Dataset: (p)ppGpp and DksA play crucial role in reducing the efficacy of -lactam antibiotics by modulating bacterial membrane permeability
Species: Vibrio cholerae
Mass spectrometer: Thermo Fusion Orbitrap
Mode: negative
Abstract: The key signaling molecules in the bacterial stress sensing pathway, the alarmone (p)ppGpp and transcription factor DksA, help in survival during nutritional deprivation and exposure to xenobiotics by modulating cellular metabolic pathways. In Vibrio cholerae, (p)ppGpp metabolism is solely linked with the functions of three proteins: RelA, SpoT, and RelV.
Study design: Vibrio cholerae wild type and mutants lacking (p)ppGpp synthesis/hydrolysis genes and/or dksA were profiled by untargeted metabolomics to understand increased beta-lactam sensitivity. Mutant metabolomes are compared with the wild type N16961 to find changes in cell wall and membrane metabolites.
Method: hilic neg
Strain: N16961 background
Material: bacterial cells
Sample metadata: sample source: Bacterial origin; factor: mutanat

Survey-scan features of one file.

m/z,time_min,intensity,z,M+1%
282.2522,8.69,6.8e3,-,-
169.0869,8.69,5.2e3,-,-
116.0715,8.72,2.0e4,-,-
78.9589,8.72,1.4e4,-,-
194.9058,8.72,6.0e3,-,-
230.8976,8.72,5.6e3,-,-
183.1026,8.72,4.5e3,-,-
115.0399,8.75,3.2e4,-,-
88.0402,8.75,1.4e4,-,-
216.8634,8.75,5.2e3,-,-
101.0242,8.78,3.5e4,-,-
312.8435,8.78,7.4e3,-,-
302.8905,8.78,5.7e3,-,-
224.7905,8.78,5.0e3,-,-
380.8895,8.78,4.8e3,-,-
248.9396,8.78,4.5e3,-,-
89.0242,8.81,4.9e4,-,-
130.0872,8.81,2.8e4,-,-
154.9281,8.81,7.9e3,-,-
394.8464,8.81,7.6e3,-,-
312.9009,8.81,7.6e3,-,-
494.8209,8.81,6.7e3,-,-
296.8746,8.81,4.7e3,-,-
362.9306,8.81,4.4e3,-,-
132.9463,8.84,6.0e4,-,-
638.8899,8.84,8.9e3,-,-
518.8655,8.84,6.4e3,-,-
279.2331,8.84,5.9e3,-,-
314.8408,8.84,5.4e3,-,-
646.7938,8.84,4.6e3,-,-
113.0606,8.84,4.6e3,-,-
143.9784,8.84,4.5e3,-,-
92.9278,8.87,4.1e4,-,-
498.9020,8.87,8.8e3,-,-
114.0559,8.87,6.9e3,-,-
410.8204,8.87,6.9e3,-,-
191.1077,8.87,6.3e3,-,-
412.8754,8.87,4.7e3,-,-
178.8404,8.90,9.1e3,-,-
314.9059,8.90,7.6e3,-,-
492.8235,8.90,6.5e3,-,-
164.0352,8.90,4.4e3,-,-
458.9095,8.93,1.3e4,-,-
180.8400,8.93,8.6e3,-,-
576.8240,8.93,5.6e3,-,-
406.9495,8.93,5.1e3,-,-
90.9356,8.93,4.4e3,-,-
450.8963,8.96,1.0e4,-,-
338.8852,8.96,1.0e4,-,-
142.0507,8.96,7.7e3,-,-
330.8720,8.96,6.3e3,-,-
654.8379,8.96,6.1e3,-,-
592.7981,8.96,5.2e3,-,-
396.9089,8.96,5.0e3,-,-
572.7773,8.96,4.8e3,-,-
135.0310,8.96,4.5e3,-,-
392.8545,8.99,7.9e3,-,-
173.5508,8.99,5.7e3,-,-
352.2132,8.99,4.8e3,-,-
238.9167,8.99,4.4e3,-,-
89.0242,9.02,4.5e4,-,-
328.8748,9.02,9.9e3,-,-
354.9166,9.02,6.7e3,-,-
108.0213,9.02,5.2e3,-,-
96.9219,9.02,5.0e3,-,-
157.1233,9.05,2.9e4,1,13
590.8015,9.05,7.2e3,-,-
514.8759,9.05,6.2e3,-,-
290.8614,9.05,5.4e3,-,-
516.8679,9.08,1.1e4,-,-
280.9274,9.08,8.4e3,-,-
417.3225,9.08,8.4e3,-,-
232.9755,9.08,7.5e3,-,-
394.9298,9.08,6.6e3,-,-
375.2485,9.08,5.0e3,-,-
111.0086,9.08,4.8e3,-,-
396.8439,9.08,4.7e3,-,-
147.0297,9.08,4.6e3,-,-
121.0293,9.13,5.8e4,-,-
89.0242,9.13,4.8e4,-,-
556.8033,9.13,5.9e3,-,-
113.0606,9.13,5.7e3,-,-
141.0919,9.13,5.5e3,-,-
112.0402,9.13,4.6e3,-,-
548.7902,9.13,4.5e3,-,-
141.0377,9.16,5.6e3,-,-
122.0358,9.16,4.6e3,-,-
236.9186,9.19,2.4e4,-,-
352.9192,9.22,1.7e4,-,-
596.8792,9.22,5.4e3,-,-
400.8676,9.25,6.7e3,-,-
372.8645,9.25,5.4e3,-,-
184.9856,9.25,5.0e3,-,-
101.0242,9.28,3.7e4,-,-
416.8989,9.28,9.4e3,-,-
118.9694,9.31,5.2e4,-,-
474.8575,9.31,8.4e3,-,-
213.1860,9.34,5.3e3,-,-
220.7929,9.34,5.3e3,-,-
101.0242,9.37,3.3e4,-,-
